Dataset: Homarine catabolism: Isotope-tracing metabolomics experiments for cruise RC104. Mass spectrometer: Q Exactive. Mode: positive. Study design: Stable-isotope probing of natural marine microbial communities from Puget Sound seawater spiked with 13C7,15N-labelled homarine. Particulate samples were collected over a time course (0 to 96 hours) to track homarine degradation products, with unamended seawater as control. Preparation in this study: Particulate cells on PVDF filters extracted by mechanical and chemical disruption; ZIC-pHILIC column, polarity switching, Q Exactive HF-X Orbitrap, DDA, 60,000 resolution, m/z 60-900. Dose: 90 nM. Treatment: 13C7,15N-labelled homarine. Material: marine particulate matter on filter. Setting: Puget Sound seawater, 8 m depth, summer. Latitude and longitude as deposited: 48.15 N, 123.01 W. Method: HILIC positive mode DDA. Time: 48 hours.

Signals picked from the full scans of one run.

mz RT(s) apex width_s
261.155 808 8.1e4 17
233.980 808 3.0e4 99
232.140 808 2.9e4 20
324.059 808 1.4e4 28
159.030 809 1.5e4 45
453.974 809 1.4e4 36
226.159 809 1.4e4 42
497.918 811 1.0e4 45
123.394 812 1.6e4 20
222.024 812 1.3e4 11
180.073 812 1.1e4 30
163.524 812 1.0e4 84
142.026 813 5.0e4 32
126.031 813 1.3e4 37
205.022 813 1.1e4 33
92.071 813 9.9e3 31
145.097 813 9.3e3 79
304.161 815 2.4e4 20
218.125 815 1.2e4 17
95.050 816 4.0e4 10
198.010 816 2.4e4 8
124.004 816 2.3e4 115
276.155 816 1.4e4 15
74.033 816 9.4e3 18
123.055 816 9.1e3 54
123.065 816 9.1e3 23
99.988 817 1.1e4 112
142.004 817 8.7e3 15
184.030 819 4.1e4 51
112.051 819 1.9e4 38
187.144 819 1.8e4 21
415.981 819 1.0e4 47
498.914 819 9.7e3 54
106.052 819 9.6e3 13
195.974 820 4.0e4 70
522.202 820 2.8e4 32
160.012 820 1.3e4 112
127.087 820 9.6e3 37
232.983 822 2.6e4 101
278.063 822 1.0e4 31
262.139 822 1.0e4 27
201.001 822 1.0e4 72
503.911 822 1.0e4 30
171.959 823 3.3e4 80
103.087 823 8.7e3 21
118.035 825 4.0e4 111
125.020 825 3.2e4 178
130.933 825 1.6e4 105
142.048 825 1.5e4 26
397.971 825 1.3e4 111
246.049 825 9.2e3 28
123.394 826 1.5e4 26
663.861 826 9.1e3 41
340.267 828 1.3e4 96
311.966 829 1.1e4 75
267.976 830 2.1e4 99
259.008 830 9.9e3 55
77.039 830 9.6e3 20
116.107 832 1.0e4 107
319.115 832 9.4e3 52
280.999 832 9.2e3 73
84.012 833 4.7e4 40
140.997 833 4.3e4 175
239.985 833 2.9e4 92
517.891 833 1.1e4 95
91.543 833 1.0e4 33
243.026 833 8.6e3 37
231.983 835 9.1e4 108
352.980 835 1.5e4 78
212.938 835 9.8e3 64
501.913 836 1.9e4 79
126.035 836 1.2e4 71
81.521 836 1.0e4 48
120.972 838 2.5e4 93
239.964 838 1.5e4 75
345.941 838 1.1e4 34
186.036 838 9.7e3 58
220.919 838 8.9e3 71
219.047 838 8.9e3 26
414.980 839 1.9e4 83
412.947 839 1.6e4 85
279.001 839 1.4e4 40
237.001 839 1.1e4 53
390.939 839 9.1e3 40
329.964 839 8.7e3 90
143.030 840 3.3e4 111
171.959 840 3.1e4 31
154.948 840 1.5e4 81
160.023 840 8.8e3 83
173.992 841 2.4e4 103
242.019 841 1.5e4 76
190.956 843 1.7e4 95
304.248 843 1.1e4 51
647.883 843 1.0e4 96
303.959 843 1.0e4 47
543.941 843 9.8e3 41
212.986 844 2.4e4 95
96.958 844 1.8e4 104
223.021 844 1.2e4 33
224.987 844 9.3e3 34
150.027 844 9.0e3 17
95.050 846 4.6e4 24
496.917 846 2.2e4 78
364.065 846 1.2e4 23
503.911 846 9.4e3 29
158.015 847 3.9e4 108
237.987 849 6.5e4 101
115.059 849 1.6e4 23
346.950 849 1.1e4 74
197.972 849 8.9e3 67
165.051 849 8.6e3 40
123.015 850 1.1e4 27
74.033 850 9.3e3 14
324.033 850 8.6e3 22
95.050 852 4.5e4 9
179.997 852 1.9e4 107
502.914 852 9.7e3 93
238.988 853 2.5e4 61
684.255 853 1.7e4 26
219.989 853 1.3e4 85
308.990 853 9.4e3 85
138.055 854 5.6e4 10
146.075 854 4.7e4 6
252.144 854 4.7e4 6
129.066 854 3.8e4 10
143.081 854 3.0e4 10
253.965 854 2.6e4 85
102.536 854 1.4e4 40
127.039 854 1.3e4 22
255.962 854 8.8e3 51
117.066 854 8.7e3 20
95.086 854 8.6e3 23
523.895 856 1.3e4 100
416.978 856 1.1e4 37
236.953 856 1.0e4 33
221.023 857 3.8e4 101
223.986 857 2.4e4 103
596.239 857 1.9e4 16
123.394 859 1.4e4 27
158.154 859 9.1e3 75
183.078 860 9.8e3 86
123.066 860 9.3e3 23
224.979 864 7.0e4 10
299.981 864 3.7e4 11
278.063 864 1.8e4 30
286.001 864 1.6e4 15
240.956 864 1.4e4 7
327.993 864 1.3e4 6
142.123 864 8.8e3 49
204.994 866 7.8e4 8
349.968 866 1.9e4 8
364.944 866 1.6e4 9
225.016 866 1.2e4 27
285.004 866 1.1e4 15
223.050 866 1.0e4 107
273.253 866 9.9e3 29
243.207 866 9.1e3 33
142.938 866 8.7e3 6
220.133 869 1.9e4 451
263.994 870 1.7e4 45
106.053 870 1.4e4 42
234.185 870 1.0e4 118
146.980 873 7.3e4 181
235.950 873 2.9e4 29
205.998 873 1.1e4 10
175.123 873 1.1e4 41
714.947 873 8.8e3 13
249.018 874 5.7e4 17
264.013 874 4.6e4 36
470.881 874 4.3e4 46
247.024 874 2.7e4 39
84.058 874 2.5e4 58
256.263 874 2.3e4 10
180.073 874 1.9e4 36
436.878 874 1.8e4 48
123.049 874 1.8e4 21
249.026 874 1.5e4 10
875.444 874 1.5e4 12
61.048 874 1.2e4 10
172.152 874 1.1e4 90
611.858 874 1.0e4 18
601.852 874 1.0e4 11
290.269 874 8.9e3 31
351.932 875 6.3e4 22
766.492 875 5.8e4 13
294.937 875 4.9e4 28
598.892 875 4.0e4 21
310.952 875 3.5e4 20
179.010 875 2.4e4 25
477.905 875 2.1e4 38
115.059 875 2.1e4 25
115.060 875 2.0e4 47
134.032 875 1.8e4 22
264.031 875 1.6e4 31
91.055 875 1.3e4 52
254.972 875 1.3e4 28
162.128 875 1.3e4 49
702.852 875 1.2e4 26
716.833 875 9.7e3 13
60.067 875 9.6e3 12
99.056 875 9.2e3 57
715.884 875 8.6e3 9
765.494 877 6.9e4 12
367.970 877 6.2e4 22
650.500 877 5.8e4 12
368.905 877 5.6e4 22
103.051 877 5.4e4 38
252.964 877 3.7e4 24
699.904 877 3.6e4 17
95.546 877 2.9e4 14
596.993 877 2.7e4 14
462.978 877 2.1e4 10
336.001 877 2.0e4 26
482.001 877 2.0e4 9
91.543 877 1.8e4 24
464.876 877 1.7e4 13
826.983 877 1.6e4 13
206.990 877 1.4e4 33
195.959 877 1.4e4 32
874.445 877 1.3e4 18
460.982 878 8.1e4 17
222.008 878 6.5e4 39
365.019 878 5.4e4 17
483.899 878 5.2e4 20
826.884 878 5.0e4 14
448.899 878 4.7e4 17
482.964 878 4.5e4 21
584.911 878 2.9e4 18
713.886 878 2.8e4 20
177.948 878 2.5e4 39
814.900 878 2.3e4 17
90.526 878 2.3e4 21
252.013 878 2.1e4 17
828.880 878 1.8e4 24
609.862 878 1.7e4 32
279.961 878 1.7e4 28
81.521 878 1.6e4 30
625.839 878 1.6e4 24
74.033 878 1.4e4 18
268.951 878 1.4e4 12
205.994 878 1.4e4 24
823.490 878 1.4e4 17
485.895 878 1.4e4 17
824.489 878 1.4e4 14
296.934 878 1.2e4 21
178.122 878 1.1e4 10
512.842 878 1.1e4 13
493.957 878 9.3e3 17
270.975 878 9.0e3 17
235.938 878 8.8e3 22
367.958 879 8.0e4 20
293.991 879 7.2e4 22
262.034 879 7.0e4 33
494.868 879 7.0e4 36
880.487 879 6.8e4 10
73.532 879 5.9e4 16
364.014 879 5.8e4 17
345.988 879 5.3e4 20
95.050 879 5.2e4 27
469.918 879 4.9e4 20
161.059 879 4.8e4 18
261.004 879 4.7e4 34
597.958 879 3.6e4 24
511.895 879 3.6e4 31
711.987 879 3.5e4 12
276.053 879 3.3e4 17
220.023 879 3.2e4 35
690.969 879 2.3e4 9
535.506 879 2.2e4 18
767.491 879 2.1e4 16
700.855 879 2.0e4 17
228.232 879 1.5e4 53
579.870 879 1.4e4 15
321.984 879 1.3e4 15
183.034 879 1.2e4 61
139.979 879 1.1e4 11
683.830 879 1.0e4 16
420.901 880 8.0e4 51
161.970 880 4.8e4 23
395.951 880 3.8e4 21
335.964 880 3.3e4 20
409.931 880 3.2e4 20
577.972 880 3.0e4 14
712.952 880 2.8e4 15
232.999 880 2.7e4 14
510.846 880 2.3e4 48
278.011 880 2.0e4 31
551.872 880 1.8e4 29
147.092 880 1.8e4 32
179.981 880 1.7e4 18
251.915 880 1.6e4 20
827.945 880 1.6e4 13
700.870 880 1.6e4 17
370.902 880 1.3e4 18
186.185 880 1.3e4 28
817.947 880 1.2e4 13
699.807 880 1.2e4 27
347.984 880 1.2e4 17
179.064 880 1.1e4 18
568.835 880 9.6e3 10
600.889 880 9.5e3 12
370.939 882 3.8e4 21
369.943 882 2.4e4 21
135.101 882 1.9e4 12
83.536 882 1.7e4 25
409.968 882 1.6e4 18
153.957 882 1.5e4 28
132.632 882 1.4e4 17
133.425 882 1.4e4 12
165.147 882 1.3e4 27
261.037 882 1.3e4 31
334.972 882 1.3e4 24
627.836 882 1.2e4 18
416.079 882 1.2e4 25
203.994 882 1.1e4 35
354.924 882 1.0e4 21
337.981 882 9.7e3 11
132.999 882 9.7e3 18
230.084 882 9.5e3 34
163.075 882 9.0e3 36
187.126 882 8.6e3 27
128.071 882 8.6e3 28
95.048 883 2.5e4 52
280.957 883 1.9e4 20
765.992 883 1.8e4 14
295.988 883 1.5e4 18
245.020 883 1.5e4 39
198.128 883 1.2e4 23
512.895 883 1.0e4 16
83.038 883 1.0e4 42
193.133 883 9.9e3 62
277.199 884 4.8e4 663
422.898 884 3.5e4 36
353.997 884 3.2e4 19
394.954 884 2.5e4 24
73.085 884 1.9e4 18
450.895 884 1.1e4 18
261.997 886 3.6e4 38
421.901 886 2.6e4 35
427.964 886 2.2e4 16
461.927 886 2.0e4 36
319.995 886 1.6e4 25
340.944 886 1.5e4 43
367.908 886 1.1e4 17
374.931 886 1.0e4 31
73.532 887 4.3e4 12
256.030 887 1.6e4 19
60.067 887 1.1e4 12
210.061 887 1.1e4 12
95.049 888 4.7e4 7
161.970 888 4.6e4 18
396.913 888 3.7e4 49
297.056 888 3.3e4 31
585.862 888 2.0e4 29
513.892 888 1.7e4 28
585.875 888 1.6e4 48
239.018 888 1.4e4 33
229.199 888 1.2e4 19
158.154 888 8.9e3 23
111.541 890 1.3e4 34
142.003 890 9.2e3 35
175.123 890 9.1e3 56
143.154 891 1.0e4 22
95.050 893 4.2e4 5
219.978 893 3.3e4 10
223.050 893 1.3e4 61
66.034 893 1.1e4 12
182.033 894 8.3e4 31
69.045 894 1.5e4 50
170.027 894 9.1e3 41
363.960 895 2.1e4 45
472.877 895 1.3e4 39
172.116 895 1.1e4 263
96.045 895 9.4e3 98
266.977 897 2.1e4 29
385.935 897 1.4e4 62
225.207 898 1.8e4 31
106.053 898 9.3e3 16
95.049 900 5.2e4 6
181.163 902 9.6e3 52
268.992 905 1.1e4 14
392.287 905 9.1e3 93
215.081 906 6.2e4 10
95.050 906 5.1e4 13
142.938 906 1.5e4 41
161.096 908 2.3e4 200
400.911 908 1.7e4 48
270.148 908 1.4e4 10
73.040 908 9.0e3 14
86.061 909 5.6e4 108
322.946 909 2.8e4 42
208.169 909 8.9e3 16
352.259 909 8.7e3 82
442.883 911 1.6e4 16
161.014 911 9.4e3 10
384.934 912 5.4e4 68
386.931 912 1.9e4 43
379.938 912 1.6e4 58
281.920 912 1.3e4 13
406.916 912 1.3e4 15
